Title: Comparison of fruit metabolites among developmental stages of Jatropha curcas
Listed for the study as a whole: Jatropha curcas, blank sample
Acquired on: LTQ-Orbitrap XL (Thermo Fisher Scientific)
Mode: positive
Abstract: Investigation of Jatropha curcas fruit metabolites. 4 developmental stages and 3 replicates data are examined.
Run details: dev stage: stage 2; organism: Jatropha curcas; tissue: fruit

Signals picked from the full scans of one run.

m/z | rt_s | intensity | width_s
306.166 | 752 | 9.4e4 | 9
355.029 | 752 | 8.0e4 | 18
190.144 | 752 | 6.7e4 | 7
357.039 | 754 | 3.2e5 | 26
191.103 | 754 | 3.1e5 | 13
206.531 | 754 | 2.6e5 | 29
214.517 | 754 | 1.8e5 | 27
976.953 | 754 | 1.7e5 | 27
360.041 | 754 | 1.6e5 | 22
198.542 | 754 | 1.4e5 | 27
311.124 | 754 | 1.0e5 | 13
328.160 | 754 | 1.0e5 | 13
221.095 | 754 | 9.9e4 | 9
333.177 | 754 | 9.1e4 | 9
346.161 | 754 | 7.6e4 | 11
278.117 | 754 | 7.0e4 | 11
261.144 | 756 | 3.7e5 | 9
518.092 | 756 | 3.0e5 | 20
352.055 | 756 | 2.9e5 | 24
464.176 | 756 | 1.7e5 | 11
692.115 | 756 | 1.2e5 | 18
344.066 | 756 | 1.1e5 | 24
941.355 | 756 | 8.5e4 | 22
131.070 | 756 | 7.7e4 | 27
593.218 | 756 | 6.9e4 | 7
152.057 | 758 | 3.8e5 | 5
703.111 | 758 | 2.7e5 | 18
688.141 | 758 | 2.0e5 | 20
203.139 | 758 | 1.8e5 | 9
859.136 | 758 | 1.2e5 | 18
335.085 | 758 | 1.1e5 | 18
376.123 | 758 | 9.7e4 | 20
510.103 | 758 | 8.9e4 | 20
1016.204 | 758 | 7.9e4 | 16
676.642 | 758 | 6.4e4 | 18
186.076 | 759 | 2.7e5 | 18
204.087 | 759 | 2.5e5 | 20
1021.188 | 759 | 1.8e5 | 18
239.102 | 759 | 1.4e5 | 7
223.117 | 759 | 1.0e5 | 20
571.177 | 759 | 8.5e4 | 9
1142.489 | 759 | 6.6e4 | 20
689.114 | 761 | 2.4e5 | 20
528.064 | 761 | 1.9e5 | 20
372.041 | 761 | 7.9e4 | 22
697.082 | 761 | 7.8e4 | 18
290.171 | 761 | 7.3e4 | 7
350.097 | 761 | 6.8e4 | 14
616.173 | 763 | 4.6e5 | 11
274.176 | 763 | 2.3e5 | 9
269.088 | 763 | 1.9e5 | 13
503.103 | 763 | 1.7e5 | 16
948.247 | 763 | 1.6e5 | 11
272.160 | 763 | 1.5e5 | 13
137.046 | 763 | 1.4e5 | 13
285.096 | 763 | 1.2e5 | 13
1353.263 | 763 | 9.3e4 | 16
253.118 | 763 | 9.3e4 | 7
778.226 | 763 | 8.2e4 | 9
1016.705 | 763 | 7.3e4 | 15
350.099 | 763 | 7.0e4 | 16
687.137 | 765 | 6.7e5 | 20
487.165 | 765 | 3.8e5 | 13
649.218 | 765 | 3.4e5 | 13
189.123 | 765 | 3.0e5 | 9
378.139 | 765 | 2.6e5 | 16
512.161 | 765 | 2.4e5 | 9
180.087 | 765 | 2.2e5 | 24
811.271 | 765 | 1.7e5 | 9
1014.257 | 765 | 1.5e5 | 18
819.240 | 765 | 1.5e5 | 13
657.187 | 765 | 1.3e5 | 13
844.235 | 765 | 1.2e5 | 13
521.197 | 765 | 1.2e5 | 9
1346.331 | 765 | 9.3e4 | 15
692.617 | 765 | 8.6e4 | 18
981.293 | 765 | 8.5e4 | 5
1006.288 | 765 | 8.5e4 | 7
477.124 | 765 | 8.2e4 | 16
973.325 | 765 | 8.0e4 | 5
289.091 | 765 | 7.3e4 | 15
827.209 | 765 | 7.1e4 | 13
1024.692 | 765 | 7.1e4 | 15
371.037 | 767 | 4.4e5 | 24
684.129 | 767 | 2.7e5 | 20
258.145 | 767 | 1.7e5 | 7
850.166 | 767 | 1.6e5 | 18
149.081 | 767 | 1.4e5 | 27
858.153 | 767 | 8.3e4 | 16
350.117 | 767 | 7.9e4 | 18
235.185 | 767 | 7.3e4 | 137
1142.991 | 767 | 7.1e4 | 20
276.637 | 767 | 7.0e4 | 9
252.109 | 768 | 5.5e5 | 7
200.128 | 768 | 5.3e5 | 13
355.063 | 768 | 5.0e5 | 26
519.092 | 768 | 1.4e5 | 24
526.078 | 768 | 1.2e5 | 20
189.076 | 768 | 7.3e4 | 13
618.166 | 770 | 2.2e5 | 7
215.536 | 770 | 1.2e5 | 26
638.149 | 770 | 1.2e5 | 9
808.171 | 770 | 9.4e4 | 11
976.452 | 772 | 1.8e5 | 27
383.144 | 772 | 9.9e4 | 7
416.870 | 772 | 9.8e4 | 7
284.134 | 772 | 9.0e4 | 7
348.176 | 772 | 7.1e4 | 11
449.224 | 774 | 1.7e5 | 9
323.069 | 774 | 1.7e5 | 9
276.155 | 774 | 1.1e5 | 9
593.218 | 774 | 7.4e4 | 9
194.631 | 774 | 6.3e4 | 8
491.198 | 776 | 2.5e5 | 12
270.154 | 776 | 7.8e4 | 8
549.251 | 776 | 7.1e4 | 12
306.166 | 778 | 3.0e5 | 8
516.490 | 778 | 2.8e5 | 8
516.741 | 778 | 2.7e5 | 8
688.652 | 778 | 1.4e5 | 10
503.282 | 778 | 1.3e5 | 8
223.058 | 778 | 1.1e5 | 54
242.102 | 778 | 6.4e4 | 10
171.149 | 780 | 4.5e5 | 860
203.139 | 780 | 3.1e5 | 10
176.032 | 780 | 2.1e5 | 55
250.050 | 780 | 1.8e5 | 21
269.081 | 780 | 1.5e5 | 19
209.024 | 780 | 9.3e4 | 21
227.034 | 780 | 8.9e4 | 15
195.063 | 780 | 8.7e4 | 57
361.208 | 780 | 8.6e4 | 10
361.172 | 780 | 7.9e4 | 10
334.161 | 780 | 7.2e4 | 10
329.050 | 780 | 6.9e4 | 17
834.407 | 780 | 6.4e4 | 12
177.034 | 782 | 5.2e5 | 17
204.027 | 782 | 2.8e5 | 57
188.121 | 782 | 1.9e5 | 8
818.913 | 782 | 1.9e5 | 276
279.101 | 782 | 1.6e5 | 10
188.092 | 782 | 1.5e5 | 15
218.060 | 782 | 1.5e5 | 82
134.063 | 782 | 9.1e4 | 144
182.985 | 782 | 8.5e4 | 55
151.039 | 782 | 6.5e4 | 15
389.203 | 784 | 2.1e5 | 10
151.096 | 784 | 1.5e5 | 19
333.177 | 784 | 9.7e4 | 8
251.034 | 784 | 9.7e4 | 57
196.154 | 784 | 7.9e4 | 13
199.180 | 784 | 7.7e4 | 259
235.175 | 784 | 6.9e4 | 55
201.993 | 784 | 6.8e4 | 78
1119.726 | 786 | 1.1e5 | 63
290.171 | 788 | 4.9e5 | 10
297.118 | 788 | 2.5e5 | 10
512.161 | 788 | 1.8e5 | 17
135.065 | 788 | 1.5e5 | 11
367.081 | 788 | 1.1e5 | 9
205.113 | 789 | 1.8e5 | 10
328.160 | 789 | 1.5e5 | 10
149.081 | 789 | 1.3e5 | 11
320.181 | 789 | 7.0e4 | 8
188.115 | 791 | 1.4e5 | 8
461.224 | 791 | 1.3e5 | 11
116.053 | 791 | 9.0e4 | 139
190.144 | 791 | 8.3e4 | 10
270.593 | 791 | 6.4e4 | 8
403.045 | 793 | 5.3e5 | 13
166.121 | 793 | 5.0e5 | 8
689.114 | 793 | 4.9e5 | 10
371.037 | 793 | 2.5e5 | 12
449.224 | 793 | 2.4e5 | 10
298.149 | 793 | 2.3e5 | 10
297.061 | 793 | 2.2e5 | 12
352.055 | 793 | 1.8e5 | 10
449.069 | 793 | 1.8e5 | 17
153.018 | 793 | 1.5e5 | 12
206.102 | 793 | 1.4e5 | 10
347.192 | 793 | 1.4e5 | 10
331.234 | 793 | 1.4e5 | 8
647.145 | 793 | 1.3e5 | 10
227.044 | 793 | 1.2e5 | 13
303.145 | 793 | 1.1e5 | 10
190.050 | 793 | 9.8e4 | 11
537.103 | 793 | 9.3e4 | 13
279.050 | 793 | 9.2e4 | 12
153.017 | 793 | 7.7e4 | 12
431.058 | 793 | 7.7e4 | 15
198.542 | 793 | 7.6e4 | 17
367.024 | 793 | 7.5e4 | 12
629.134 | 793 | 7.4e4 | 8
215.536 | 793 | 7.2e4 | 15
355.063 | 795 | 3.6e5 | 12
146.081 | 795 | 3.6e5 | 12
159.076 | 795 | 2.8e5 | 12
171.029 | 795 | 2.2e5 | 15
687.137 | 795 | 1.5e5 | 12
976.452 | 795 | 1.4e5 | 13
128.071 | 795 | 8.5e4 | 42
518.092 | 795 | 7.0e4 | 10
360.041 | 795 | 6.6e4 | 12
152.057 | 795 | 6.4e4 | 8
206.531 | 797 | 1.9e5 | 15
348.176 | 797 | 1.0e5 | 8
276.155 | 797 | 9.2e4 | 10
506.132 | 797 | 8.7e4 | 13
147.594 | 799 | 1.1e5 | 10
665.156 | 799 | 7.1e4 | 6
294.181 | 799 | 6.9e4 | 11
269.211 | 799 | 6.4e4 | 96
331.197 | 801 | 1.2e5 | 10
578.266 | 801 | 1.0e5 | 10
357.039 | 801 | 9.2e4 | 13
212.092 | 803 | 6.0e5 | 10
346.197 | 803 | 5.3e5 | 10
124.039 | 803 | 1.9e5 | 8
462.896 | 803 | 9.0e4 | 6
566.520 | 803 | 7.7e4 | 7
262.165 | 803 | 6.6e4 | 8
177.034 | 805 | 4.3e5 | 15
161.081 | 805 | 2.5e5 | 9
181.126 | 805 | 1.4e5 | 7
199.029 | 805 | 1.3e5 | 87
143.070 | 805 | 8.7e4 | 13
516.905 | 805 | 7.6e4 | 9
312.129 | 805 | 6.9e4 | 9
237.133 | 805 | 6.6e4 | 7
176.013 | 805 | 6.4e4 | 87
195.123 | 807 | 2.4e5 | 9
186.118 | 807 | 1.6e5 | 9
235.176 | 807 | 8.4e4 | 40
174.076 | 807 | 7.1e4 | 33
389.239 | 807 | 6.6e4 | 7
510.021 | 808 | 1.4e5 | 15
334.161 | 808 | 1.3e5 | 19
551.351 | 808 | 1.2e5 | 57
527.048 | 808 | 7.5e4 | 15
207.086 | 808 | 6.8e4 | 9
269.113 | 810 | 3.9e5 | 10
134.987 | 810 | 1.6e5 | 80
260.160 | 812 | 2.1e5 | 8
430.191 | 812 | 1.5e5 | 8
304.150 | 812 | 9.9e4 | 10
177.034 | 814 | 4.5e5 | 10
318.166 | 814 | 9.0e4 | 12
343.197 | 814 | 8.3e4 | 10
411.700 | 814 | 7.5e4 | 50
130.008 | 816 | 1.9e5 | 85
506.132 | 816 | 1.8e5 | 10
305.086 | 816 | 1.7e5 | 19
143.040 | 816 | 1.1e5 | 78
209.126 | 816 | 1.0e5 | 10
215.139 | 818 | 5.1e5 | 23
419.213 | 818 | 3.5e5 | 10
300.107 | 818 | 2.7e5 | 14
206.048 | 818 | 1.8e5 | 10
180.124 | 818 | 1.7e5 | 8
296.124 | 818 | 1.7e5 | 10
138.055 | 818 | 9.4e4 | 15
184.133 | 818 | 6.7e4 | 65
476.122 | 818 | 6.7e4 | 8
166.123 | 822 | 2.8e5 | 9
239.102 | 822 | 1.7e5 | 10
598.785 | 822 | 1.1e5 | 8
179.013 | 822 | 8.1e4 | 38
220.154 | 824 | 1.1e5 | 13
286.176 | 824 | 1.0e5 | 9
312.129 | 824 | 9.2e4 | 13
318.202 | 824 | 8.7e4 | 21
202.144 | 824 | 8.6e4 | 15
243.649 | 824 | 8.1e4 | 8
202.118 | 824 | 7.9e4 | 8
361.208 | 824 | 7.9e4 | 9
520.261 | 824 | 7.8e4 | 9
286.128 | 826 | 1.7e5 | 9
362.156 | 826 | 8.3e4 | 7
214.517 | 826 | 6.6e4 | 15
689.114 | 828 | 3.8e5 | 9
355.063 | 828 | 2.2e5 | 13
334.161 | 828 | 1.5e5 | 9
297.061 | 828 | 1.1e5 | 11
371.037 | 828 | 1.1e5 | 11
476.139 | 828 | 1.0e5 | 7
260.160 | 828 | 1.0e5 | 9
305.065 | 828 | 8.2e4 | 9
484.166 | 828 | 7.4e4 | 9
367.024 | 828 | 7.2e4 | 9
682.182 | 829 | 5.8e5 | 9
403.045 | 829 | 5.6e5 | 11
253.118 | 829 | 2.9e5 | 9
227.044 | 829 | 1.6e5 | 11
976.452 | 829 | 1.3e5 | 9
259.129 | 829 | 1.3e5 | 9
209.126 | 829 | 1.3e5 | 9
361.171 | 829 | 1.2e5 | 8
537.103 | 829 | 1.2e5 | 11
352.055 | 829 | 1.1e5 | 9
647.145 | 829 | 9.6e4 | 9
153.018 | 829 | 9.6e4 | 11
200.121 | 829 | 8.9e4 | 9
687.138 | 829 | 8.6e4 | 9
851.167 | 829 | 8.3e4 | 8
310.139 | 829 | 8.2e4 | 11
351.111 | 829 | 8.1e4 | 13
153.017 | 829 | 7.9e4 | 13
160.097 | 829 | 7.1e4 | 11
629.134 | 829 | 6.8e4 | 8
941.355 | 829 | 6.6e4 | 9
519.092 | 831 | 2.8e5 | 10
517.116 | 831 | 1.5e5 | 10
844.235 | 831 | 1.1e5 | 8
477.123 | 831 | 9.0e4 | 10
533.090 | 831 | 8.1e4 | 10
447.245 | 831 | 8.0e4 | 8
294.144 | 831 | 7.3e4 | 8
287.557 | 831 | 6.6e4 | 10
417.198 | 833 | 1.8e5 | 10
288.191 | 833 | 1.5e5 | 10
420.186 | 833 | 1.4e5 | 10
1057.478 | 833 | 6.8e4 | 8
582.239 | 835 | 2.6e5 | 8
370.368 | 835 | 2.6e5 | 14
173.076 | 835 | 1.9e5 | 10
384.347 | 835 | 7.7e4 | 16
345.144 | 835 | 6.6e4 | 8
356.316 | 835 | 6.4e4 | 12
238.201 | 835 | 6.3e4 | 19
342.336 | 835 | 6.3e4 | 14
478.389 | 837 | 2.0e5 | 16
1188.800 | 837 | 1.8e5 | 12
375.187 | 837 | 1.1e5 | 10
250.237 | 837 | 9.1e4 | 12
283.129 | 837 | 8.6e4 | 10
150.073 | 837 | 7.6e4 | 8
336.311 | 837 | 6.3e4 | 16
418.170 | 839 | 3.5e5 | 8
348.176 | 839 | 2.3e5 | 16
267.134 | 839 | 9.7e4 | 8
452.176 | 839 | 9.2e4 | 10
275.076 | 839 | 8.1e4 | 10
362.192 | 839 | 8.1e4 | 12
177.102 | 839 | 7.8e4 | 10
304.150 | 841 | 1.0e5 | 10
209.044 | 843 | 2.9e5 | 6
547.237 | 843 | 1.6e5 | 8
145.086 | 843 | 1.2e5 | 9
332.181 | 843 | 9.5e4 | 10
297.108 | 845 | 4.4e5 | 9
276.155 | 845 | 1.9e5 | 8
163.096 | 845 | 1.8e5 | 9
325.149 | 845 | 1.5e5 | 9
286.092 | 845 | 1.0e5 | 9
376.171 | 847 | 2.4e5 | 9
350.193 | 847 | 2.2e5 | 7
318.166 | 847 | 1.8e5 | 13
390.187 | 847 | 1.1e5 | 9
344.990 | 847 | 7.8e4 | 15
144.048 | 847 | 6.8e4 | 9
315.029 | 849 | 4.0e5 | 13
361.034 | 849 | 3.6e5 | 13
513.082 | 849 | 3.2e5 | 9
429.514 | 849 | 2.0e5 | 7
264.039 | 849 | 1.9e5 | 13
329.128 | 849 | 1.9e5 | 9
183.036 | 849 | 1.5e5 | 13
503.246 | 849 | 8.7e4 | 11
375.086 | 849 | 6.7e4 | 11
267.047 | 850 | 4.8e5 | 14
757.140 | 850 | 4.0e5 | 9
606.166 | 850 | 3.6e5 | 9
157.050 | 850 | 2.8e5 | 11
857.157 | 850 | 2.8e5 | 9
1001.199 | 850 | 2.5e5 | 9
199.060 | 850 | 2.3e5 | 11
281.113 | 850 | 1.9e5 | 9
559.087 | 850 | 1.9e5 | 9
613.098 | 850 | 1.6e5 | 7
162.523 | 850 | 1.4e5 | 13
111.044 | 850 | 1.3e5 | 11
305.123 | 850 | 1.2e5 | 11
121.028 | 850 | 1.2e5 | 11
386.068 | 850 | 1.2e5 | 9
508.097 | 850 | 1.2e5 | 7
543.043 | 850 | 9.1e4 | 11
1101.215 | 850 | 8.6e4 | 7
436.076 | 850 | 8.5e4 | 9
611.122 | 850 | 7.1e4 | 9
171.528 | 850 | 6.6e4 | 13
191.034 | 850 | 6.3e4 | 11
149.060 | 852 | 2.2e5 | 7
283.022 | 852 | 1.5e5 | 22
664.172 | 852 | 1.4e5 | 7
153.018 | 852 | 1.3e5 | 9
467.082 | 852 | 1.3e5 | 13
311.124 | 852 | 1.2e5 | 9
153.017 | 852 | 1.0e5 | 11
314.047 | 852 | 8.6e4 | 11
706.183 | 852 | 8.2e4 | 11
